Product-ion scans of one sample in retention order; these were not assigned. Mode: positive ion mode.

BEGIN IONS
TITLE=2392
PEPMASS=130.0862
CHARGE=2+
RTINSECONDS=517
57.070 10
58.065 7
69.070 19
70.065 12
74.096 10
84.081 20
86.006 9
88.076 6
88.112 10
89.060 100
95.049 7
100.076 7
112.076 81
130.086 74
END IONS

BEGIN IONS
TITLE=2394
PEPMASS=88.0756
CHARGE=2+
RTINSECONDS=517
60.045 1
70.065 24
72.998 3
88.076 100
91.622 1
END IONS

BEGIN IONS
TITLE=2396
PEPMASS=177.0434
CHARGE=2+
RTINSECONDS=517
89.060 47
91.623 43
93.070 30
96.995 32
107.086 33
107.172 26
119.086 39
121.101 44
131.086 41
135.117 29
149.023 79
149.096 55
159.080 33
159.117 100
END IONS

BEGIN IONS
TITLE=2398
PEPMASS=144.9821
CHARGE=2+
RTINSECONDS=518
57.070 8
62.929 13
89.060 8
103.955 4
121.966 100
END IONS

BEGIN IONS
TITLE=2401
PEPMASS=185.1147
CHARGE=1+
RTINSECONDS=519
59.061 2
95.085 1
100.112 1
107.085 1
112.076 2
121.101 1
125.107 1
126.091 1
126.111 1
139.075 1
167.155 2
169.155 1
182.122 1
185.115 100
END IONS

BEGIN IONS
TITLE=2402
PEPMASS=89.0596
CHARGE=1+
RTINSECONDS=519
58.029 26
71.068 3
72.044 19
89.060 100
END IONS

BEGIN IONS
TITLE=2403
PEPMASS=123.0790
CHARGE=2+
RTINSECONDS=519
67.054 6
81.070 14
82.053 100
95.086 10
123.080 56
END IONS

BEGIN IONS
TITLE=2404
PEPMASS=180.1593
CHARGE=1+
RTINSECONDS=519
113.893 70
132.956 73
137.071 78
138.086 100
138.092 82
163.210 77
END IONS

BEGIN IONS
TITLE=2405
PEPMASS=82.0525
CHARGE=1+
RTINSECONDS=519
54.034 29
55.038 100
55.986 9
64.997 19
80.057 10
82.053 92
END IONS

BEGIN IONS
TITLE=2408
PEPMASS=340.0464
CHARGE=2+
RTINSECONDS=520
59.061 100
71.037 66
73.034 88
85.185 67
95.086 89
98.987 78
107.455 71
120.011 81
130.395 78
136.624 69
140.213 68
202.443 81
232.285 75
300.839 78
END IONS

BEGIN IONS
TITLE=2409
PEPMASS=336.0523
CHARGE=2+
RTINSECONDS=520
79.768 86
80.948 86
81.342 83
96.995 100
106.470 90
113.050 91
122.810 86
128.970 83
202.871 96
209.822 86
224.486 92
318.979 95
321.981 97
331.048 90
END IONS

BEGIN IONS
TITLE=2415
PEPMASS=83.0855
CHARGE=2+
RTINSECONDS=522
55.055 100
56.050 30
83.086 8
END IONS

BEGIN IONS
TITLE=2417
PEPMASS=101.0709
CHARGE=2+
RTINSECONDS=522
53.003 7
55.055 29
57.070 100
59.049 6
59.061 35
60.045 6
101.071 4
END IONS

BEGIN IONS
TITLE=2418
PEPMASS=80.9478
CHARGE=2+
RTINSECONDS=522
54.034 100
79.054 10
80.948 24
END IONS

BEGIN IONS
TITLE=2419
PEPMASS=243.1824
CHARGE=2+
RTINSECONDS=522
57.070 5
62.060 19
81.070 8
102.091 100
123.117 37
128.107 5
225.164 8
226.108 5
302.196 48
424.304 7
END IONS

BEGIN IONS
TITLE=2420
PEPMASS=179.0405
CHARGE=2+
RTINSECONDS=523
56.013 11
95.060 11
95.085 10
105.070 7
109.065 10
119.085 7
121.065 12
121.101 10
133.101 14
137.082 100
137.096 33
161.096 14
161.133 8
164.040 14
END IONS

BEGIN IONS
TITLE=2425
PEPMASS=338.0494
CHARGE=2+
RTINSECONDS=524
63.217 39
71.037 48
91.621 81
91.623 100
96.995 64
121.629 41
129.107 43
167.932 40
182.081 71
183.085 56
188.750 40
210.898 40
256.264 66
261.555 44
END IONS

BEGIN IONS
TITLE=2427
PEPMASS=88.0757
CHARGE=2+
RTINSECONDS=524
56.050 1
60.045 1
70.065 22
72.998 4
88.076 100
END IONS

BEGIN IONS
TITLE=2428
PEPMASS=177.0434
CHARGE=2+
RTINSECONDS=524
59.049 41
89.060 100
91.054 24
99.218 20
107.086 28
121.101 91
136.076 30
149.023 40
149.096 78
153.937 22
159.047 26
159.081 35
159.117 28
193.509 20
END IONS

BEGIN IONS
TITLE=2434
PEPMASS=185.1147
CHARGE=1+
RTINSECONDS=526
59.061 1
77.908 1
84.081 2
95.085 1
100.112 1
112.076 2
121.101 1
126.091 1
126.111 1
140.107 1
167.107 1
167.155 2
169.915 1
185.115 100
END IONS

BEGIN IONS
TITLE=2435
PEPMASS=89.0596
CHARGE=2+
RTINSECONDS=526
54.998 2
55.258 2
58.029 17
58.460 2
60.005 2
67.920 2
72.044 17
89.060 100
99.832 2
END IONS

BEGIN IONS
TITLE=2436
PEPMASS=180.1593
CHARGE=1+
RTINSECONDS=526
92.957 66
108.895 72
109.875 72
111.071 72
115.147 100
120.080 95
122.925 69
131.013 75
155.971 79
END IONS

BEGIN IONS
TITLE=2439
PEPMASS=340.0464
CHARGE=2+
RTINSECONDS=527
59.061 74
71.037 71
73.034 100
115.787 65
195.561 61
216.306 86
227.495 60
248.348 61
260.696 71
262.072 63
316.752 72
329.204 63
333.997 71
348.869 68
END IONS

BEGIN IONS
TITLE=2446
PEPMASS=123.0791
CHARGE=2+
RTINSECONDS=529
67.054 5
81.070 11
82.053 100
95.086 8
123.080 61
END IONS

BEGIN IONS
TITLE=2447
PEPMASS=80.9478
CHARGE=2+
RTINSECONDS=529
54.034 100
79.054 9
80.948 16
END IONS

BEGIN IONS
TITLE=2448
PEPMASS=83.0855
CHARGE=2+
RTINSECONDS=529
55.055 100
56.050 26
83.086 9
END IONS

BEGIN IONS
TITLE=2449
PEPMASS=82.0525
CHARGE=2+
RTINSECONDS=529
53.786 4
54.034 50
55.038 88
62.706 4
64.997 11
67.029 21
67.042 5
72.676 4
77.363 5
82.053 100
91.621 12
91.624 11
92.991 5
94.518 4
END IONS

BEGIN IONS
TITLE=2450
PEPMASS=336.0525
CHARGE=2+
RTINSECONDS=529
71.037 100
72.189 50
80.029 48
80.115 49
80.948 54
87.554 55
94.881 59
133.647 52
168.014 53
181.093 53
182.680 50
267.305 52
320.449 52
326.984 54
END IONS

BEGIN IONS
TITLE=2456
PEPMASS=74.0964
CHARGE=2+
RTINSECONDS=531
56.050 2
57.034 1
74.096 100
END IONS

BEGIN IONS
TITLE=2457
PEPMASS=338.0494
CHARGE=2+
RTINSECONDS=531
71.037 87
81.070 60
96.995 71
113.535 58
124.718 61
154.086 79
155.090 100
182.081 100
183.084 63
201.263 57
235.692 57
277.203 64
327.470 58
349.950 56
END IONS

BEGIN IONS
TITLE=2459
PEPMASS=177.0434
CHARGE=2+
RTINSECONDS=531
59.049 22
89.060 100
93.070 25
95.085 19
107.085 25
121.101 33
131.086 27
135.117 20
149.023 28
149.096 23
153.937 30
159.048 18
159.081 62
159.117 72
END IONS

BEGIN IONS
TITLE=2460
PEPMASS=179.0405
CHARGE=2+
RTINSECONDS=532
88.550 21
91.623 100
95.086 39
109.101 35
119.086 91
121.101 31
123.080 23
133.101 91
137.082 82
137.096 99
151.050 22
151.112 48
161.096 93
183.708 24
END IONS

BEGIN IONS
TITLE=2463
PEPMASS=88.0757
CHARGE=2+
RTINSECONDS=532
56.050 1
60.045 2
70.065 25
72.998 3
88.076 100
END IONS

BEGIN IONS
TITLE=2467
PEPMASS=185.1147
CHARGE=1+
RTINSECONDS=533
58.065 1
59.061 1
68.050 1
95.969 1
100.112 1
100.881 1
112.076 1
123.117 1
125.108 1
126.091 1
129.018 1
136.059 1
167.154 1
185.115 100
END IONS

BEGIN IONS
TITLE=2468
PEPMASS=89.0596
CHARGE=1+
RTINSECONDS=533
58.029 20
59.966 2
71.069 2
72.044 16
89.060 100
END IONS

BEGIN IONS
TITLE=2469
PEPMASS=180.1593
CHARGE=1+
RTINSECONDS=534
54.954 66
59.901 67
113.970 77
120.081 95
130.873 73
135.117 90
138.066 100
157.801 93
END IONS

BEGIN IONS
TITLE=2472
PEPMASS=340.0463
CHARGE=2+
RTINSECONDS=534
57.070 100
71.037 79
73.034 75
89.298 88
93.004 70
95.104 83
138.512 71
167.101 74
173.631 88
209.319 81
212.352 76
221.256 74
248.366 80
280.504 90
END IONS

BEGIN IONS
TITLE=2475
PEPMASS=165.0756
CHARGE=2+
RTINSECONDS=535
55.055 9
57.034 12
61.029 12
69.034 100
71.049 8
73.028 8
83.049 36
85.028 43
87.044 7
99.044 8
103.039 20
111.044 27
129.055 22
147.065 9
END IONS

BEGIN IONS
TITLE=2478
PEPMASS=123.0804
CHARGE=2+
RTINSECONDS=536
81.070 12
82.053 100
95.086 5
123.080 40
END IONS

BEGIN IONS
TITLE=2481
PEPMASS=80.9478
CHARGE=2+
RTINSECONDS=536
53.039 5
54.034 100
79.054 17
80.948 23
END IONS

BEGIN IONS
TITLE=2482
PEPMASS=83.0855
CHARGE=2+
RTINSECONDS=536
55.055 100
56.050 26
83.085 9
END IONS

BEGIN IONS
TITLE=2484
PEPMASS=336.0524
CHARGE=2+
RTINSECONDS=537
71.037 25
81.666 17
91.622 100
96.995 18
111.332 16
115.075 20
122.061 16
155.185 17
193.913 18
226.310 19
238.587 17
240.656 18
305.320 20
307.355 19
END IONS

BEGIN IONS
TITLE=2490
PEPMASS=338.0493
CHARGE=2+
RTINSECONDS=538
57.070 49
71.037 86
83.049 63
96.995 49
98.390 50
125.533 54
154.086 53
155.090 66
161.877 53
182.081 100
183.085 79
187.460 48
256.263 67
329.023 47
END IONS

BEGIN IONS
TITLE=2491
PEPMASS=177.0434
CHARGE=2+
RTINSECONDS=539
59.049 30
89.060 77
91.621 87
91.624 28
96.995 39
107.086 39
108.089 25
121.101 100
149.024 40
149.096 31
153.937 31
159.047 24
159.081 81
159.117 41
END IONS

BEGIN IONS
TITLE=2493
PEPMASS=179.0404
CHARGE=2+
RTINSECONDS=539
56.013 22
91.622 17
93.070 6
95.060 25
95.085 11
97.040 19
109.101 7
119.085 9
121.065 8
133.101 8
137.082 100
137.096 30
161.096 17
164.040 10
END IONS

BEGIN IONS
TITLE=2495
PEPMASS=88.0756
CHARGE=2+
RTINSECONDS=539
60.045 1
70.065 24
72.998 3
88.076 100
END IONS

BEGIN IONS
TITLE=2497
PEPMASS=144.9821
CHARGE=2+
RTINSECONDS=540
57.070 7
62.929 13
89.060 9
103.955 4
121.966 100
END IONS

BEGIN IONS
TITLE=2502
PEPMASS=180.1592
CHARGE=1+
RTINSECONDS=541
120.081 99
120.929 96
168.083 100
176.932 96
END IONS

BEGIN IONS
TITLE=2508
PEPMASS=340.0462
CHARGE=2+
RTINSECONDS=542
57.070 54
80.948 60
86.097 51
89.060 58
97.516 52
102.055 100
138.128 52
152.935 51
170.284 52
218.178 51
238.927 53
253.709 53
265.952 59
307.667 56
END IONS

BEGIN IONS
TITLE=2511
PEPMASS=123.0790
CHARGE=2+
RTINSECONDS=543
81.070 4
82.053 100
123.080 21
END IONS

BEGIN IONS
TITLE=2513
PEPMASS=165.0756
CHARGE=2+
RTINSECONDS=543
55.055 9
57.034 13
61.029 9
69.034 100
71.049 7
73.028 8
83.049 45
85.028 41
87.044 9
99.044 7
103.039 23
111.044 26
129.055 20
147.065 9
END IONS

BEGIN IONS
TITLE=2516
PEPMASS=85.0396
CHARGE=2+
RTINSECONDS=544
51.413 1
51.460 1
57.034 1
58.065 3
59.868 1
60.265 1
67.054 2
68.024 1
68.050 2
75.355 1
78.347 1
85.040 100
97.442 1
100.663 1
END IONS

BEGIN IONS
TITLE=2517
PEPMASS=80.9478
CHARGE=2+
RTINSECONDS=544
53.039 8
54.034 100
79.054 22
80.948 70
END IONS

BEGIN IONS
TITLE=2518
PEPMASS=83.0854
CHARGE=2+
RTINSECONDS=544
55.055 100
56.050 16
83.085 8
END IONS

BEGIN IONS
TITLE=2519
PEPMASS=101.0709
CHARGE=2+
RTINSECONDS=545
53.003 6
55.055 26
57.070 100
59.049 6
59.061 41
60.045 7
101.071 5
END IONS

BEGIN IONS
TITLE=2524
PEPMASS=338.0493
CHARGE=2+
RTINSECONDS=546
71.037 70
83.049 24
85.489 17
91.621 33
96.995 42
97.514 18
182.082 100
183.085 92
185.269 20
187.463 25
232.072 81
266.710 21
291.789 22
344.504 21
END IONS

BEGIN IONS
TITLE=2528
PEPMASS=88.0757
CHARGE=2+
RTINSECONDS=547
60.045 2
70.065 24
72.998 3
88.076 100
END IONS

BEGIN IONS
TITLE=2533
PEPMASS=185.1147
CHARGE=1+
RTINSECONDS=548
59.061 1
61.036 1
82.906 1
90.971 1
95.086 1
97.065 1
100.112 1
111.906 1
115.142 1
119.044 1
139.076 1
167.155 1
185.115 100
END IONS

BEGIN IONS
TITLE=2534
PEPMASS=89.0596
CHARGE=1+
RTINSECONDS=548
58.029 12
71.069 2
72.044 12
82.944 2
89.060 100
END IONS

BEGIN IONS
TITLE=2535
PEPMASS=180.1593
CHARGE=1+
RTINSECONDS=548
58.888 59
59.959 64
78.873 77
86.895 64
97.012 76
107.070 86
111.940 74
120.081 92
147.967 72
162.092 100
END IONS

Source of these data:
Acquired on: Thermo Exactive Plus Orbitrap
Method: HILIC, positive mode
Run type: blank
Dataset: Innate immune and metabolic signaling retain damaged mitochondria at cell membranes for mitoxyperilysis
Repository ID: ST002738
